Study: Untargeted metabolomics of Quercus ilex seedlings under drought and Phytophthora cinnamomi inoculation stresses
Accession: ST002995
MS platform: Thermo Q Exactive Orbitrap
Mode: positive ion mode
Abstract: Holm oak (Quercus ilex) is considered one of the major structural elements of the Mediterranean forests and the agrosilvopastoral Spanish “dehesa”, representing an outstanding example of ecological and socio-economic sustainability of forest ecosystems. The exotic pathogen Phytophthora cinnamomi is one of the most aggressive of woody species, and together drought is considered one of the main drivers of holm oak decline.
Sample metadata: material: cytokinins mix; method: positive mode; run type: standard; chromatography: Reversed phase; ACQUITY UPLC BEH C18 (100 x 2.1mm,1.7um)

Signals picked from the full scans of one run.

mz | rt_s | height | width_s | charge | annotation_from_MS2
315.193 | 588 | 1.9e6 | 3 | - |
269.208 | 589 | 2.9e6 | 3 | - |
224.056 | 590 | 2.5e6 | 3 | - |
309.203 | 591 | 1.4e7 | 3 | 1 |
318.240 | 591 | 2.2e6 | 3 | - |
199.169 | 591 | 2.0e6 | 4 | - |
313.235 | 592 | 2.4e6 | 3 | - |
315.156 | 593 | 2.9e6 | 4 | 1 |
357.261 | 593 | 1.6e6 | 3 | - |
242.284 | 594 | 1.8e6 | 3 | - |
425.214 | 596 | 4.9e6 | 3 | 1 |
402.357 | 597 | 5.2e6 | 3 | 1 | C23H48NO4+
360.362 | 597 | 3.5e7 | 4 | 1 | C25H46N+
90.976 | 598 | 6.7e6 | 26 | - |
353.266 | 598 | 2.0e6 | 6 | - |
84.959 | 599 | 2.2e7 | 6 | - |
394.329 | 600 | 1.7e6 | 2 | - |
591.271 | 602 | 7.9e6 | 6 | 1 |
397.292 | 602 | 7.5e6 | 4 | 1 |
84.959 | 604 | 1.9e7 | 6 | - |
249.182 | 604 | 2.2e6 | 3 | - |
312.362 | 609 | 4.6e6 | 3 | 1 | C21H46N+
90.976 | 609 | 8.0e6 | 12 | - |
321.240 | 610 | 1.7e6 | 6 | 1 |
270.315 | 613 | 3.8e6 | 3 | 1 | C18H40N+
430.388 | 614 | 3.8e6 | 3 | 1 | C25H52NO4+
388.393 | 615 | 1.1e8 | 3 | 1 | C27H50N+
84.960 | 615 | 2.0e7 | 11 | - |
323.255 | 615 | 5.2e6 | 3 | - |
739.381 | 615 | 3.4e6 | 3 | 1 |
283.263 | 615 | 2.1e6 | 3 | 1 |
250.214 | 616 | 4.2e6 | 4 | - |
228.232 | 616 | 3.3e6 | 3 | - |
90.976 | 617 | 8.8e6 | 7 | - |
87.080 | 618 | 2.7e7 | 19 | - | C5H11O+
297.240 | 619 | 2.8e6 | 5 | 1 |
341.266 | 620 | 7.1e6 | 4 | 1 |
263.198 | 620 | 1.5e6 | 4 | - |
429.318 | 621 | 9.8e6 | 5 | 1 |
385.292 | 621 | 8.7e6 | 4 | 1 |
380.336 | 621 | 1.7e6 | 4 | - |
424.363 | 621 | 1.5e6 | 3 | - |
473.344 | 622 | 6.0e6 | 4 | 1 |
517.370 | 622 | 3.5e6 | 4 | 1 |
561.397 | 622 | 2.1e6 | 5 | 1 |
468.389 | 622 | 1.8e6 | 5 | 1 |
512.415 | 622 | 1.7e6 | 5 | 1 |
90.976 | 622 | 9.7e6 | 7 | - |
276.229 | 622 | 5.9e6 | 3 | - |
254.247 | 622 | 2.6e6 | 3 | - |
371.162 | 623 | 1.7e6 | 14 | 1 |
313.177 | 625 | 5.6e6 | 2 | - |
333.239 | 625 | 3.7e6 | 6 | 1 |
277.213 | 625 | 1.8e6 | 3 | - |
325.234 | 625 | 4.0e6 | 3 | - |
367.281 | 625 | 3.6e6 | 5 | 1 |
253.213 | 626 | 7.5e6 | 3 | - |
425.287 | 626 | 2.1e6 | 3 | - |
374.302 | 627 | 4.1e6 | 3 | 1 |
376.318 | 627 | 4.0e6 | 3 | 1 |
337.235 | 628 | 2.2e7 | 3 | 1 |
297.240 | 628 | 1.8e7 | 3 | 1 |
315.253 | 628 | 3.9e6 | 3 | - |
335.255 | 628 | 3.4e6 | 5 | 1 |
275.258 | 628 | 2.3e6 | 3 | - |
341.266 | 629 | 8.5e6 | 3 | 1 |
385.292 | 629 | 4.4e6 | 3 | - |
429.318 | 629 | 2.6e6 | 3 | - |
87.080 | 630 | 3.7e7 | 14 | - | C5H11O+
357.203 | 630 | 4.5e6 | 4 | 1 |
309.240 | 630 | 1.6e6 | 3 | - |
267.229 | 630 | 1.5e6 | 6 | - |
351.250 | 631 | 1.9e6 | 6 | - |
311.255 | 632 | 8.4e6 | 5 | 1 |
302.245 | 632 | 6.3e6 | 3 | - |
280.263 | 632 | 2.1e6 | 3 | - |
355.281 | 634 | 2.0e7 | 5 | 1 |
399.308 | 634 | 1.9e7 | 4 | 1 |
443.334 | 634 | 1.8e7 | 4 | 1 |
90.976 | 634 | 1.1e7 | 9 | - |
487.360 | 634 | 9.6e6 | 5 | 1 |
531.386 | 634 | 5.3e6 | 5 | 1 |
277.213 | 634 | 3.5e6 | 3 | - |
482.404 | 634 | 3.3e6 | 4 | 1 |
394.352 | 634 | 3.0e6 | 4 | 1 |
438.378 | 634 | 2.9e6 | 4 | - |
526.431 | 634 | 2.7e6 | 5 | - |
575.412 | 634 | 2.5e6 | 5 | 1 |
350.326 | 634 | 1.7e6 | 4 | - |
377.325 | 634 | 1.6e6 | 4 | - |
337.271 | 635 | 4.0e8 | 4 | 1 |
297.279 | 635 | 9.2e7 | 3 | 1 |
353.245 | 635 | 1.2e7 | 4 | 1 |
399.241 | 635 | 9.2e6 | 3 | 1 |
405.258 | 635 | 5.8e6 | 2 | 1 |
651.553 | 635 | 4.1e6 | 2 | - |
265.252 | 635 | 3.7e6 | 3 | - |
615.423 | 635 | 2.6e6 | 3 | 1 |
79.075 | 635 | 2.1e6 | 138 | - |
360.347 | 635 | 1.9e6 | 3 | - |
315.289 | 636 | 4.0e6 | 3 | - | C19H39O3+
346.331 | 636 | 1.5e6 | 3 | - |
377.266 | 638 | 1.8e6 | 2 | - |
322.271 | 641 | 1.7e6 | 3 | - |
87.080 | 641 | 4.5e7 | 5 | - | C5H11O+
278.245 | 642 | 1.2e7 | 3 | - |
256.263 | 642 | 6.0e6 | 3 | - | Palmitamide, C16H33NO [M+H]+
84.960 | 644 | 2.2e7 | 8 | - |
325.271 | 644 | 5.1e6 | 5 | 1 |
369.297 | 645 | 1.2e7 | 4 | 1 |
413.323 | 645 | 1.1e7 | 4 | 1 |
457.349 | 645 | 7.5e6 | 5 | 1 |
501.375 | 645 | 3.8e6 | 4 | 1 |
545.402 | 645 | 1.9e6 | 5 | - |
304.261 | 646 | 6.3e7 | 3 | 1 |
282.279 | 646 | 2.6e7 | 3 | 1 |
320.235 | 646 | 3.5e6 | 2 | 1 |
356.279 | 646 | 3.2e6 | 2 | - |
361.234 | 646 | 2.7e6 | 2 | - |
249.185 | 646 | 2.2e6 | 3 | - |
90.976 | 647 | 1.4e7 | 7 | - |
466.534 | 647 | 2.0e6 | 2 | - |
87.080 | 649 | 5.6e7 | 9 | - | C5H11O+
84.959 | 649 | 2.2e7 | 6 | - |
353.266 | 649 | 2.0e7 | 3 | 1 |
87.080 | 653 | 5.3e7 | 2 | - | C5H11O+
379.281 | 653 | 8.6e6 | 3 | 1 |
369.297 | 653 | 2.7e6 | 3 | - |
325.271 | 653 | 2.6e6 | 3 | - |
494.565 | 654 | 1.0e7 | 3 | 1 | C34H72N+
647.569 | 660 | 2.2e7 | 3 | 1 |
625.587 | 660 | 2.2e6 | 3 | - |
522.597 | 661 | 3.5e7 | 3 | 1 | C36H76N+
90.976 | 661 | 1.8e7 | 14 | - |
350.302 | 661 | 2.5e6 | 3 | - |
481.349 | 661 | 2.2e6 | 3 | - |
437.323 | 661 | 2.1e6 | 3 | - |
185.042 | 662 | 3.3e6 | 440 | - |
306.276 | 663 | 2.9e6 | 3 | - |
284.294 | 663 | 1.5e6 | 4 | - |
87.080 | 664 | 6.1e7 | 6 | - | C5H11O+
353.236 | 664 | 2.0e6 | 2 | - |
321.210 | 664 | 1.9e6 | 2 | - |
367.215 | 664 | 1.6e6 | 2 | - |
413.266 | 664 | 8.4e7 | 3 | 1 |
391.284 | 664 | 1.3e7 | 3 | 1 |
429.240 | 664 | 6.2e6 | 2 | 1 |
450.357 | 664 | 3.1e6 | 2 | - |
536.612 | 664 | 1.7e6 | 4 | - |
393.297 | 665 | 2.3e7 | 2 | 1 |
371.315 | 665 | 2.2e6 | 2 | - |
381.297 | 667 | 6.8e6 | 3 | 1 |
550.628 | 668 | 2.6e7 | 3 | 1 |
90.976 | 668 | 2.1e7 | 7 | - |
481.284 | 669 | 1.7e6 | 3 | - |
87.080 | 670 | 6.6e7 | 3 | - | C5H11O+
87.080 | 672 | 6.7e7 | 4 | - | C5H11O+
679.548 | 672 | 4.8e6 | 3 | 1 |
87.080 | 676 | 7.2e7 | 9 | - | C5H11O+
84.960 | 676 | 2.7e7 | 29 | - |
187.057 | 678 | 1.1e7 | 214 | - |
457.271 | 679 | 2.3e6 | 8 | 1 |
441.297 | 680 | 2.8e7 | 8 | 1 |
90.976 | 680 | 2.3e7 | 13 | - |
419.315 | 680 | 3.6e6 | 8 | 1 | C26H43O4+
360.323 | 681 | 1.1e7 | 2 | - |
338.341 | 681 | 3.3e6 | 2 | - |
125.986 | 684 | 1.1e7 | 117 | - |
455.312 | 684 | 2.9e6 | 7 | 1 |
87.080 | 685 | 7.7e7 | 9 | - | C5H11O+
84.959 | 685 | 2.8e7 | 6 | - |
84.959 | 691 | 3.1e7 | 3 | - |
87.080 | 692 | 7.1e7 | 5 | - | C5H11O+
603.543 | 693 | 2.0e6 | 4 | - |
469.328 | 694 | 8.8e6 | 4 | 1 |
87.080 | 695 | 7.3e7 | 6 | - | C5H11O+
84.959 | 695 | 3.0e7 | 5 | - |
447.345 | 695 | 1.7e6 | 6 | 1 |
441.333 | 698 | 3.4e6 | 2 | - |
87.080 | 700 | 6.5e7 | 2 | - | C5H11O+
116.982 | 701 | 1.6e6 | 16 | - |
84.959 | 705 | 3.5e7 | 13 | 1 |
87.080 | 706 | 7.2e7 | 9 | - | C5H11O+
90.976 | 709 | 2.7e7 | 16 | - |
631.574 | 709 | 9.2e6 | 3 | 1 |
84.959 | 711 | 2.7e7 | 6 | - |
87.080 | 712 | 7.0e7 | 6 | - |
133.034 | 713 | 9.3e7 | 48 | - |
87.080 | 714 | 6.6e7 | 4 | - | C5H11O+
87.080 | 719 | 6.8e7 | 4 | - | C5H11O+
961.803 | 723 | 4.6e6 | 3 | 1 |
84.959 | 724 | 3.4e7 | 20 | - |
569.380 | 724 | 5.6e6 | 3 | 1 |
497.396 | 726 | 4.2e7 | 4 | 1 |
513.370 | 726 | 1.3e7 | 3 | 1 |
685.435 | 726 | 7.7e6 | 4 | 1 |
492.440 | 726 | 3.7e6 | 3 | 1 |
722.526 | 726 | 2.4e6 | 3 | - |
663.453 | 726 | 2.0e6 | 3 | - |
87.080 | 727 | 7.1e7 | 11 | - | C5H11O+
929.824 | 727 | 3.0e6 | 2 | 1 |
116.981 | 730 | 1.6e6 | 21 | - |
90.976 | 732 | 3.0e7 | 25 | - |
236.071 | 732 | 2.4e6 | 203 | 1 |
87.080 | 734 | 6.3e7 | 5 | - | C5H11O+
149.006 | 734 | 1.6e6 | 13 | - |
149.018 | 734 | 1.6e6 | 27 | - |
430.913 | 737 | 2.3e6 | 119 | - |
84.959 | 737 | 3.3e7 | 6 | - |
362.926 | 741 | 2.9e6 | 120 | - |
204.957 | 741 | 1.5e6 | 105 | - |
116.982 | 742 | 1.5e6 | 18 | - |
84.959 | 744 | 3.4e7 | 18 | - |
356.909 | 745 | 4.2e6 | 119 | - |
492.883 | 745 | 2.0e6 | 109 | - |
90.976 | 746 | 3.0e7 | 42 | - |
424.896 | 746 | 3.0e6 | 116 | - |
149.006 | 746 | 1.5e6 | 23 | - |
101.008 | 747 | 1.6e7 | 62 | - |
130.159 | 747 | 1.9e6 | 146 | - |
149.018 | 751 | 1.8e6 | 20 | - |
211.130 | 752 | 1.5e6 | 154 | - |
300.904 | 753 | 2.1e6 | 78 | - |
197.078 | 753 | 1.5e6 | 150 | - |
226.951 | 754 | 2.0e7 | 120 | 1 |
281.048 | 754 | 2.2e6 | 123 | - |
133.002 | 756 | 3.0e6 | 136 | - |
202.180 | 757 | 4.1e6 | 139 | - | 4-Hydroxy-1-(2-hydroxyethyl)-2,2,6,6-tetramethylpiperidine, C11H23NO2 [M+H]+
163.013 | 758 | 2.5e6 | 135 | - |
165.061 | 759 | 3.3e7 | 83 | 1 |
149.006 | 759 | 1.9e6 | 11 | - |
174.061 | 759 | 1.8e6 | 82 | - |
173.078 | 760 | 5.7e6 | 155 | - |
116.107 | 760 | 2.6e6 | 97 | - |
362.875 | 760 | 1.8e6 | 75 | - |
74.096 | 761 | 1.7e7 | 140 | - |
553.458 | 762 | 8.3e7 | 4 | 1 |
569.432 | 762 | 2.7e7 | 4 | 1 |
548.503 | 762 | 1.0e7 | 4 | 1 | C35H66NO3+
102.128 | 762 | 9.9e6 | 142 | - |
122.096 | 762 | 2.7e6 | 134 | - |
576.534 | 762 | 2.6e6 | 4 | 1 |
560.503 | 762 | 2.1e6 | 3 | - |
562.519 | 762 | 1.8e6 | 4 | - |
107.049 | 762 | 1.7e6 | 3 | - |
88.112 | 762 | 7.7e6 | 138 | - |
475.414 | 762 | 2.4e6 | 4 | - |
158.154 | 763 | 2.0e6 | 140 | - |
87.080 | 764 | 6.9e7 | 19 | - | C5H11O+
202.113 | 764 | 1.6e7 | 110 | - |
149.006 | 764 | 1.7e6 | 13 | - |
294.938 | 765 | 4.9e6 | 123 | - |
143.035 | 765 | 1.7e6 | 83 | - |
116.982 | 765 | 1.5e6 | 8 | - |
168.995 | 765 | 2.3e6 | 80 | - |
141.088 | 765 | 1.5e6 | 115 | - |
288.922 | 767 | 9.8e6 | 120 | - |
262.907 | 767 | 1.5e6 | 50 | - |
164.930 | 768 | 1.2e7 | 83 | - |
220.934 | 768 | 1.1e7 | 119 | - |
203.052 | 769 | 1.0e7 | 154 | - |
203.113 | 769 | 1.5e6 | 101 | - |
551.443 | 769 | 1.9e6 | 3 | - |
116.982 | 771 | 1.7e6 | 14 | - |
167.058 | 772 | 5.1e6 | 88 | - |
129.030 | 772 | 2.0e6 | 86 | - |
158.964 | 773 | 2.0e7 | 147 | 1 |
232.917 | 773 | 2.8e6 | 82 | - |
116.143 | 773 | 2.4e6 | 131 | - |
201.110 | 774 | 1.8e8 | 112 | - |
142.948 | 774 | 1.8e7 | 81 | - |
137.066 | 774 | 3.8e6 | 83 | - |
108.081 | 774 | 2.0e6 | 134 | - |
294.888 | 774 | 2.0e6 | 79 | - |
84.959 | 775 | 3.7e7 | 9 | - |
185.114 | 775 | 7.1e6 | 81 | - |
129.052 | 775 | 6.6e6 | 136 | - |
183.099 | 775 | 5.1e6 | 68 | - |
199.130 | 775 | 1.7e6 | 87 | - |
215.052 | 776 | 3.2e6 | 151 | - |
236.944 | 777 | 4.2e6 | 77 | - |
171.099 | 777 | 1.7e6 | 99 | - |
133.034 | 778 | 1.6e8 | 74 | 1 |
134.035 | 778 | 2.0e7 | 87 | 1 |
155.068 | 778 | 1.5e7 | 60 | - |
139.073 | 778 | 4.1e6 | 63 | - |
157.083 | 778 | 3.3e6 | 127 | - |
226.900 | 778 | 1.8e6 | 83 | - |
88.075 | 778 | 1.6e6 | 181 | - |
84.959 | 779 | 4.9e7 | 4 | - |
144.032 | 779 | 2.1e6 | 89 | - |
110.008 | 779 | 1.6e6 | 81 | - |
142.035 | 779 | 1.3e7 | 92 | - |
161.029 | 779 | 5.7e6 | 86 | - |
152.947 | 780 | 7.8e6 | 118 | - |
119.019 | 780 | 3.6e6 | 85 | - |
119.055 | 781 | 6.1e6 | 82 | - |
105.039 | 781 | 5.4e6 | 91 | 1 |
204.918 | 781 | 3.4e6 | 63 | - |
282.905 | 782 | 4.7e6 | 12 | - |
151.045 | 782 | 4.5e6 | 92 | - |
151.081 | 782 | 3.5e6 | 73 | - |
350.892 | 782 | 2.8e6 | 92 | - |
418.879 | 782 | 1.8e6 | 100 | - |
185.006 | 782 | 1.7e6 | 80 | - |
135.032 | 782 | 2.9e7 | 88 | - |
101.008 | 782 | 2.1e7 | 41 | 1 |
184.973 | 782 | 6.3e6 | 119 | - |
252.960 | 782 | 2.2e6 | 54 | - |
314.931 | 782 | 1.8e6 | 14 | - |
181.038 | 783 | 3.9e7 | 17 | 1 |
116.981 | 783 | 4.5e6 | 9 | - |
149.005 | 783 | 3.3e6 | 8 | - |
171.033 | 783 | 1.7e6 | 46 | - |
116.980 | 783 | 1.6e6 | 9 | - |
209.033 | 783 | 1.5e6 | 16 | - |
167.022 | 784 | 1.1e7 | 16 | - |
278.970 | 784 | 4.9e6 | 11 | - |
298.915 | 784 | 3.7e6 | 12 | - |
88.952 | 784 | 2.3e6 | 15 | - |
338.232 | 784 | 1.5e6 | 91 | - |
246.943 | 785 | 1.2e7 | 10 | 1 |
317.115 | 785 | 8.7e6 | 12 | - |
214.917 | 785 | 5.2e6 | 10 | - |
203.059 | 785 | 5.2e6 | 13 | - |
100.075 | 785 | 4.5e6 | 14 | - |
144.102 | 785 | 3.5e6 | 16 | - |
163.027 | 785 | 3.2e6 | 17 | - |
141.958 | 785 | 2.4e6 | 7 | - |
351.099 | 785 | 2.4e6 | 15 | - |
353.245 | 785 | 2.0e6 | 12 | - |
136.954 | 785 | 1.7e6 | 18 | - |
223.049 | 785 | 1.6e6 | 14 | - |
149.012 | 785 | 6.5e8 | 15 | 1 |
116.986 | 785 | 6.1e8 | 16 | 1 |
84.960 | 785 | 1.1e8 | 11 | 1 |
158.012 | 785 | 4.5e7 | 16 | - |
134.996 | 785 | 4.1e7 | 16 | 1 |
125.986 | 785 | 3.8e7 | 14 | 1 |
177.007 | 785 | 2.7e7 | 16 | - |
120.979 | 785 | 2.3e7 | 16 | 1 |
144.981 | 785 | 1.7e7 | 16 | 1 |
153.005 | 785 | 1.6e7 | 16 | 1 |
70.980 | 785 | 1.2e7 | 15 | - |
102.970 | 785 | 7.4e6 | 16 | - |
143.959 | 785 | 5.7e6 | 20 | - |
162.991 | 785 | 5.4e6 | 16 | - |
115.075 | 785 | 4.4e6 | 41 | - |
217.083 | 785 | 2.9e6 | 10 | - |
157.002 | 785 | 1.5e6 | 15 | - |
103.006 | 786 | 3.0e7 | 16 | 1 |
150.015 | 786 | 2.2e7 | 16 | - |
121.017 | 786 | 6.8e6 | 16 | - |
191.022 | 786 | 3.7e6 | 14 | - |
131.001 | 786 | 2.4e6 | 14 | - |
145.954 | 786 | 2.3e6 | 12 | - |
217.038 | 786 | 2.2e6 | 10 | - |
190.038 | 786 | 2.1e6 | 16 | - |
141.031 | 786 | 1.7e6 | 18 | - |
173.028 | 787 | 1.1e7 | 70 | - |
129.980 | 787 | 9.9e6 | 17 | - |
88.991 | 787 | 6.1e6 | 16 | - |
141.050 | 787 | 5.6e6 | 10 | - |
263.080 | 787 | 4.7e6 | 10 | - |
272.906 | 787 | 4.2e6 | 16 | 1 |
235.085 | 787 | 3.6e6 | 13 | - |
250.992 | 787 | 3.0e6 | 9 | - |
143.997 | 787 | 2.7e6 | 16 | - |
217.074 | 787 | 2.2e6 | 13 | - |
175.985 | 788 | 2.4e7 | 20 | 1 |
166.985 | 788 | 2.1e7 | 20 | 1 |
130.987 | 788 | 8.0e6 | 19 | - |
173.985 | 788 | 5.3e6 | 27 | - |
121.987 | 788 | 5.0e6 | 20 | - |
116.982 | 788 | 4.6e6 | 14 | - |
155.029 | 788 | 4.6e6 | 10 | - |
134.958 | 788 | 4.5e6 | 19 | - |
151.008 | 788 | 4.4e6 | 16 | - |
149.006 | 788 | 4.0e6 | 16 | - |
132.983 | 788 | 2.6e6 | 22 | - |
136.931 | 788 | 2.6e6 | 15 | - |
127.034 | 788 | 2.3e6 | 10 | - |
162.005 | 788 | 2.2e6 | 16 | - |
159.016 | 788 | 2.0e6 | 16 | - |
123.982 | 788 | 1.9e6 | 20 | - |
118.963 | 788 | 1.6e6 | 21 | - |
179.978 | 788 | 1.6e6 | 16 | - |
324.878 | 788 | 1.5e6 | 10 | - |
346.957 | 788 | 1.5e6 | 14 | - |
195.017 | 788 | 1.5e6 | 16 | - |
270.910 | 788 | 7.2e6 | 9 | - |
302.936 | 788 | 3.8e6 | 8 | - |
131.975 | 788 | 3.4e6 | 19 | - |
184.985 | 788 | 3.3e6 | 19 | - |
111.020 | 788 | 2.7e6 | 19 | - |
304.933 | 788 | 2.4e6 | 10 | - |
363.111 | 788 | 1.5e6 | 13 | - |
87.080 | 789 | 8.9e7 | 4 | - |
274.906 | 789 | 2.4e6 | 8 | - |
147.101 | 789 | 1.9e6 | 14 | - |
